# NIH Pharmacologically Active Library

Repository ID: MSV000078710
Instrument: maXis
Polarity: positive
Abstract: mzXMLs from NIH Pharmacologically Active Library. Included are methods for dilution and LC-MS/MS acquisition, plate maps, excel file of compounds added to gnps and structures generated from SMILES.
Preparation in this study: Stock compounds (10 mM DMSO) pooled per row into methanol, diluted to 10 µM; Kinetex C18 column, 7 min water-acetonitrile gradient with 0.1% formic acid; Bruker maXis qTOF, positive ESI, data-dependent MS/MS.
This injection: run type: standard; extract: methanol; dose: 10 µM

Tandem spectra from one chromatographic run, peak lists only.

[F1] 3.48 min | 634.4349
100.115:20 149.125:26 170.117:19 331.220:25 338.279:24 414.341:21 415.344:22 430.341:22 472.339:100 473.343:23

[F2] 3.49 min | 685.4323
127.088:39 131.082:39 149.097:48 286.941:41 352.271:36 398.312:39 412.322:100 470.780:37 472.334:92 549.124:37

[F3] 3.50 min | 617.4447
100.111:14 121.102:14 157.100:24 171.108:18 203.136:14 398.304:17 416.311:14 472.345:100 473.345:50 558.426:18

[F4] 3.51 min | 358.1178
89.004:16 117.069:22 119.062:16 128.047:16 144.079:100 145.082:41 207.069:16 212.131:21 246.132:15 355.198:24

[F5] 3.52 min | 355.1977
117.070:5 127.056:7 144.080:100 145.085:9 180.100:11 209.119:7 212.127:14 213.124:5 260.139:6 355.200:14

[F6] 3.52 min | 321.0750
167.072:91 168.074:13 180.080:13 194.093:10 245.991:17 247.984:12 274.023:67 275.023:16 276.019:100 277.020:12

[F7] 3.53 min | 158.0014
89.036:69 100.929:94 115.053:49 126.049:71 140.048:76 146.064:76 156.069:100

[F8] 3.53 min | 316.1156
73.089:20 87.950:20 116.849:18 126.009:18 154.021:23 167.072:34 194.097:18 230.061:21 269.934:20 274.023:100

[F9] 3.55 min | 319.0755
68.952:24 145.046:21 150.098:21 167.032:20 167.072:46 195.110:21 202.103:19 231.188:21 274.018:51 276.020:100

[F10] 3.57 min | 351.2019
253.106:41 265.110:60 266.114:95 280.132:100 281.140:71 294.149:46 308.164:54 322.174:59 324.177:37 351.204:47

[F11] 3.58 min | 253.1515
100.109:47 136.038:100 144.082:56 166.074:54 178.072:45 179.084:49 180.909:43 181.105:55 195.092:56 206.869:46

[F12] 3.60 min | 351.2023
252.106:29 266.116:76 279.124:30 280.132:74 294.147:74 308.161:44 309.162:33 322.184:42 323.177:34 351.205:100

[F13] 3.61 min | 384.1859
163.038:35 177.053:23 178.064:11 191.033:78 192.035:14 205.051:14 206.056:49 207.061:9 221.081:100 222.081:17

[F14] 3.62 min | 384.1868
135.041:9 163.038:34 177.052:18 178.061:11 191.033:100 192.037:9 205.048:7 206.057:62 221.080:86 222.082:12

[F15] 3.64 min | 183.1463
98.935:13 98.982:100 100.895:14 116.926:11 116.978:15 138.956:17 143.076:15 152.949:14 155.056:13 167.073:11

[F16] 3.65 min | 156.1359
99.001:23 100.111:28 100.995:26 116.978:31 119.049:18 120.044:42 129.012:20 136.035:20 139.828:36 154.017:100

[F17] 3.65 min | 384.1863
140.108:36 150.097:42 163.037:38 178.122:50 191.035:100 205.132:59 206.058:48 221.076:98 222.148:37 295.206:35

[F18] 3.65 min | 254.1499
152.059:27 153.069:24 164.927:14 165.068:95 166.078:94 167.080:18 178.076:43 179.082:43 180.088:21 181.100:100

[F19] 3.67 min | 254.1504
141.067:25 165.069:36 166.076:100 166.808:36 167.081:25 178.079:35 179.087:46 180.080:18 181.102:32 182.105:22

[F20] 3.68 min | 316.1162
139.861:47 152.032:38 172.088:41 205.021:41 205.129:88 227.838:48 237.879:43 257.082:39 260.057:100 261.070:47

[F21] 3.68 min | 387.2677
122.071:100 136.060:25 148.083:40 150.098:29 168.104:21 178.118:20 205.131:35 222.144:30 254.143:22 265.191:36

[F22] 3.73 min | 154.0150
63.915:21 90.038:33 96.981:20 98.998:100 100.995:26 106.058:21 134.938:28 147.014:27 151.030:24 154.017:86

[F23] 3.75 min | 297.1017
123.117:18 138.047:18 166.067:100 167.065:21 229.802:22 235.119:21 240.962:19 241.077:21 269.109:22 297.105:33

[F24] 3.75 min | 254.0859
90.013:47 108.043:50 136.040:55 141.061:57 152.055:100 167.915:44 178.064:57 180.064:45 210.125:98 224.122:46

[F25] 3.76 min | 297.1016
92.057:20 139.055:29 166.070:100 181.075:26 191.060:20 194.096:20 208.102:25 241.077:27 269.104:41 297.104:26

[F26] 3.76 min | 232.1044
91.053:100 117.077:20 120.103:6 123.024:43 145.018:42 154.118:31 196.940:33 210.891:26 214.123:24

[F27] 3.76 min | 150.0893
103.054:21 105.066:9 106.064:45 107.072:100 114.995:19 116.103:13 116.933:26 117.060:25 134.938:24

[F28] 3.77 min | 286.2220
100.110:100 105.068:40 121.101:38 130.067:43 131.088:43 135.118:36 163.982:35 166.957:39 185.117:60 211.151:37

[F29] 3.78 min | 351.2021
144.079:46 251.091:31 253.109:24 265.106:35 266.116:83 280.132:100 294.148:36 308.164:41 322.176:28 351.207:61

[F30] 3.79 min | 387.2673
101.925:8 135.051:8 156.105:8 161.158:9 178.118:20 179.128:13 205.129:100 206.130:26 261.036:8 370.324:8

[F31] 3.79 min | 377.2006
91.061:36 117.071:50 130.088:33 158.899:33 160.111:100 162.124:37 165.024:34 165.069:35 217.104:39 234.145:100

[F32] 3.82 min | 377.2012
91.052:65 113.076:68 117.047:77 143.095:67 160.106:57 188.835:62 203.110:72 217.072:63 234.146:90 243.130:100

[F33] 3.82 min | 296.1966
98.005:16 98.097:100 100.109:16 123.117:21 124.994:16 142.995:18 143.092:16 182.097:17 236.111:18 239.133:17

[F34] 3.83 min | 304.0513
115.054:10 117.068:23 118.077:14 128.844:3 162.030:4 216.949:100 217.951:9 229.031:4 244.981:5 258.072:4

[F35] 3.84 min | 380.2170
91.053:37 151.073:19 189.087:25 192.079:23 241.117:23 243.133:54 270.160:21 288.159:31 362.209:18 380.220:100

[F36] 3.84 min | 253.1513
108.043:43 118.975:38 131.898:33 136.037:100 152.059:39 167.086:29 180.067:53 195.066:64 200.926:31 230.106:41

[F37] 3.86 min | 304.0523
110.984:4 115.051:4 117.069:21 118.077:19 119.078:4 174.097:5 214.951:4 216.950:100 217.951:9 244.983:11

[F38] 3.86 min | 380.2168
91.055:88 92.057:43 150.923:29 188.084:28 202.127:29 210.105:39 243.139:65 288.158:46 364.184:29 380.215:100

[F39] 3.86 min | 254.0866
100.108:27 103.056:21 108.994:25 125.016:65 136.036:100 180.063:29 198.917:22 209.105:22 216.940:21 235.955:23

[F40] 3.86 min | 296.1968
100.073:50 149.019:60 170.073:48 180.960:65 184.107:100 185.123:89 196.107:55 212.148:48 227.970:49 236.184:53

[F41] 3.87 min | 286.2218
98.092:52 100.115:100 105.068:42 114.952:41 134.102:42 147.116:50 157.120:50 168.992:45 184.117:44 202.105:51

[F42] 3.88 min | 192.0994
51.032:41 108.042:26 115.964:21 124.039:29 134.063:24 135.028:25 136.038:100 137.050:31 144.001:20 189.972:33

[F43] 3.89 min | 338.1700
123.040:54 165.054:51 219.073:46 221.095:51 231.079:52 233.094:48 245.098:51 247.107:100 293.120:52 338.172:67

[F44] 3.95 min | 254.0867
57.063:51 99.002:53 100.963:50 101.943:53 152.059:64 153.024:96 155.020:53 156.970:51 165.075:100 195.045:53

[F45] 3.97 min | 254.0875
100.123:63 108.078:58 125.107:84 128.026:97 153.017:100 170.046:81 181.979:57 184.157:55 197.110:58 198.931:59

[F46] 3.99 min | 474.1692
97.985:97 123.119:100 144.924:93 175.020:88 195.993:88 223.931:88 282.922:86 283.113:97 335.001:93 394.935:100

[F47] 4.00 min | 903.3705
344.166:25 363.080:14 387.823:13 431.828:13 450.380:14 452.191:100 453.194:38 454.199:22 474.176:14 676.823:14

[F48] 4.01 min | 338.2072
96.080:75 105.032:100 128.066:23 131.085:62 160.083:24 160.109:25 185.092:29 200.138:44 216.133:45 218.153:27

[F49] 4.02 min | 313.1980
66.922:54 94.075:62 98.095:96 121.075:100 123.077:50 200.952:52 204.904:48 239.928:58 257.063:48 261.061:51

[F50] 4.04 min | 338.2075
96.078:100 98.096:67 105.066:38 142.070:57 160.108:42 178.072:35 208.125:38 218.154:93 218.888:46 264.122:38

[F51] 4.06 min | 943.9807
259.057:100 307.021:60 381.814:43 386.425:41 386.828:40 397.935:72 408.144:40 483.877:40 646.688:42 943.991:45

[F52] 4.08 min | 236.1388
136.049:26 138.049:21 142.123:100 143.130:16 151.006:18 151.961:18 158.962:17 176.897:17 215.053:17 234.264:17

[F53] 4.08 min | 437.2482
121.074:98 135.090:39 137.066:39 191.795:44 231.148:100 232.151:89 233.125:55 327.179:38 338.152:45 341.227:38

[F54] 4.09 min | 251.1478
124.048:78 125.039:42 129.851:51 153.025:43 167.056:100 181.155:47 182.990:40 209.105:42 224.150:44 225.005:43

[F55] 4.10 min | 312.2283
93.118:9 98.095:100 99.097:12 121.074:30 122.079:13 128.064:14 183.100:12 184.113:17 196.114:14 212.143:21

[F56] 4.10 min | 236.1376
124.112:48 136.048:65 137.961:16 138.045:15 142.122:100 143.128:16 146.971:18 151.079:17 156.968:15 198.931:15

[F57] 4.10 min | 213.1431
78.951:13 94.062:25 121.077:100 122.082:21 126.100:16 146.062:13 148.068:15 171.103:14 175.083:13 193.146:16

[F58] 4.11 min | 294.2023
93.073:48 96.083:57 100.074:44 123.048:60 157.867:53 179.101:52 199.066:51 223.057:46 229.958:48 292.167:100

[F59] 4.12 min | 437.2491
75.886:52 117.068:43 181.963:47 203.120:100 204.119:50 220.963:52 299.055:47 299.193:58 309.166:91 398.825:46

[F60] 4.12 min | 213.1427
111.078:10 119.915:13 120.048:11 121.075:100 122.078:18 133.045:10 171.100:9 190.107:16 193.126:12 213.143:10

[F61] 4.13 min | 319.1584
53.022:42 123.081:52 172.031:43 180.059:44 186.056:59 200.070:100 202.105:43 236.166:47 249.902:53 262.062:43

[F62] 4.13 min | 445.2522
142.111:39 147.007:27 192.068:30 280.027:32 291.018:38 336.183:28 349.073:27 411.012:34 417.205:29 445.256:100

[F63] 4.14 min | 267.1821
87.034:41 95.048:51 95.079:42 106.070:43 148.073:58 193.088:100 208.102:73 208.109:54 208.120:78 223.128:55

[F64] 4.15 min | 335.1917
116.071:51 136.041:40 144.095:82 174.970:39 190.084:75 194.047:72 227.145:42 259.889:62 262.104:100 276.196:40

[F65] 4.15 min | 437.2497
126.035:34 162.083:35 203.118:70 231.149:81 233.128:83 234.131:35 307.247:33 309.171:100 310.172:40 327.184:33

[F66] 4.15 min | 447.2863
186.200:13 190.112:14 199.035:13 251.992:13 268.077:16 270.700:13 335.177:15 388.164:13 445.253:39 447.292:100

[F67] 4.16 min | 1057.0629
53.018:62 114.100:42 136.066:38 525.868:37 741.298:38 845.112:39 897.573:37 944.001:100 946.041:41 976.674:39

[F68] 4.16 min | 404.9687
122.056:50 175.050:43 218.979:53 241.990:50 254.905:52 274.001:50 295.965:100 297.992:48 305.331:60 378.934:44

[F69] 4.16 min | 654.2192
207.068:25 211.142:29 222.112:25 276.005:27 301.033:42 348.053:100 359.922:25 384.046:35 431.382:30 551.837:26

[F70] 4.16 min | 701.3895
133.980:10 159.082:11 193.040:13 196.850:11 198.123:10 222.139:14 236.145:11 294.146:18 351.205:100 352.210:52

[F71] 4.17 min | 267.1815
147.076:34 150.085:34 158.995:29 163.997:42 181.079:36 193.089:100 194.087:30 200.923:29 208.110:83 210.079:32

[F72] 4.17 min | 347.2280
208.112:29 220.110:23 266.116:100 279.123:25 280.133:78 292.120:47 294.147:75 308.163:68 322.177:23 323.175:33

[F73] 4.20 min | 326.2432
117.068:16 119.091:16 121.063:49 147.079:40 195.076:22 197.094:100 198.096:44 284.196:43 285.202:20 326.243:56

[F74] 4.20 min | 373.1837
105.029:67 122.041:95 131.960:64 177.074:65 184.098:100 237.910:69 238.884:65 277.876:80 296.925:82 370.872:65

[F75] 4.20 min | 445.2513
105.070:26 162.974:31 192.919:25 254.961:25 273.099:27 317.303:25 335.183:65 336.187:28 427.332:26 445.253:100

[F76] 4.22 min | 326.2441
87.095:50 115.070:51 154.081:56 173.997:61 182.068:51 197.093:72 228.130:50 232.950:52 284.198:100 326.239:70

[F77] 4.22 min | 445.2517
128.061:18 161.077:20 190.106:21 220.150:18 275.281:20 292.006:19 336.172:20 386.144:19 429.144:20 445.250:100

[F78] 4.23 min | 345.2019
64.902:30 135.082:33 145.102:31 151.030:100 152.034:42 161.097:33 173.079:48 181.098:33 197.094:32 249.162:35

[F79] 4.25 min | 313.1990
94.067:12 100.989:12 119.061:12 121.076:100 150.087:14 161.112:11 175.090:12 190.106:18 223.057:12 243.170:12

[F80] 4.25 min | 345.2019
104.876:41 145.049:29 149.055:29 149.094:46 151.034:100 159.121:32 161.095:31 213.919:32 251.177:32 270.183:33

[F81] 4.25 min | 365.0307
236.093:42 251.973:36 278.022:36 280.130:45 293.143:44 294.147:100 295.155:59 321.157:77 322.170:37 350.196:61

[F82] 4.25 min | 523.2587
233.102:39 245.106:37 259.120:40 286.131:59 288.143:65 332.135:100 333.132:38 379.201:31 467.207:34 523.265:56

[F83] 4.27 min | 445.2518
86.025:12 186.080:11 239.115:10 283.974:10 311.076:12 321.704:10 324.025:9 335.188:64 336.191:23 445.258:100

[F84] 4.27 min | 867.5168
133.835:2 219.150:3 279.198:2 335.183:17 336.190:5 445.256:100 446.259:38 446.414:3 447.258:7 759.410:2

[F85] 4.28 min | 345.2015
105.069:69 121.063:74 121.099:54 211.153:68 227.142:68 241.153:99 242.163:100 243.175:74 267.181:73 301.176:68

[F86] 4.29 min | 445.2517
163.096:15 168.811:13 190.122:16 199.060:20 264.326:16 269.980:17 271.860:14 335.181:48 341.988:15 445.257:100

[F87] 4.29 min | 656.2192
207.068:42 285.987:23 287.984:25 291.166:33 301.035:53 303.022:53 304.017:21 305.009:39 346.056:100 348.052:67

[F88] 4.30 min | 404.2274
92.057:43 182.097:43 208.110:53 221.118:45 251.152:76 269.187:48 312.170:43 313.178:100 360.241:44 404.231:88

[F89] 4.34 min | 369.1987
110.095:60 117.015:69 117.067:51 160.112:59 181.142:62 198.036:54 209.120:51 223.074:53 236.956:52 254.090:100

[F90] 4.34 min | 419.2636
61.041:29 98.093:39 113.058:31 116.067:33 116.109:54 142.125:27 158.118:100 160.968:25 231.149:52 252.169:29

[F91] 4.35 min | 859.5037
309.166:17 369.209:15 391.250:16 392.944:16 597.359:22 611.330:18 755.468:21 755.516:17 756.465:17 859.514:100

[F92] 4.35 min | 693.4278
121.064:27 123.080:11 175.110:22 185.131:13 211.153:12 293.189:20 311.199:21 329.208:49 347.222:100 348.226:25

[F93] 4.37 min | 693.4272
111.089:21 143.092:17 156.051:16 185.099:15 282.130:17 329.204:23 330.214:20 347.220:100 355.176:16 381.873:20

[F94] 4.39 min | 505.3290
174.125:11 250.874:9 283.073:7 302.867:6 314.201:7 315.097:14 321.012:8 346.119:7 459.298:7 505.333:100

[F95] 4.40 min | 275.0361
124.008:26 158.976:100 166.084:28 179.973:28 185.098:33 205.101:31 230.073:28 234.944:29 251.108:34 262.149:30

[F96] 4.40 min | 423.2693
121.074:46 130.931:17 134.098:16 178.957:14 196.108:19 231.149:100 231.882:27 232.149:30 233.163:15 277.037:15

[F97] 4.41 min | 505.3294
91.087:4 174.125:11 210.084:7 228.097:3 257.095:4 260.149:3 301.097:5 315.094:12 475.009:4 505.332:100

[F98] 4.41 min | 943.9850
233.087:45 354.850:43 364.859:38 440.830:47 474.150:50 513.747:39 589.881:43 632.148:38 815.877:47 943.996:100

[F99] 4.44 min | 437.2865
121.073:100 136.096:49 140.101:47 190.988:48 245.165:79 284.693:46 304.148:46 333.149:49 342.850:52 423.240:46

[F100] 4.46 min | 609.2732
160.075:66 172.075:41 174.087:49 195.067:100 201.095:47 212.118:49 214.120:46 397.210:62 398.193:49 485.100:46
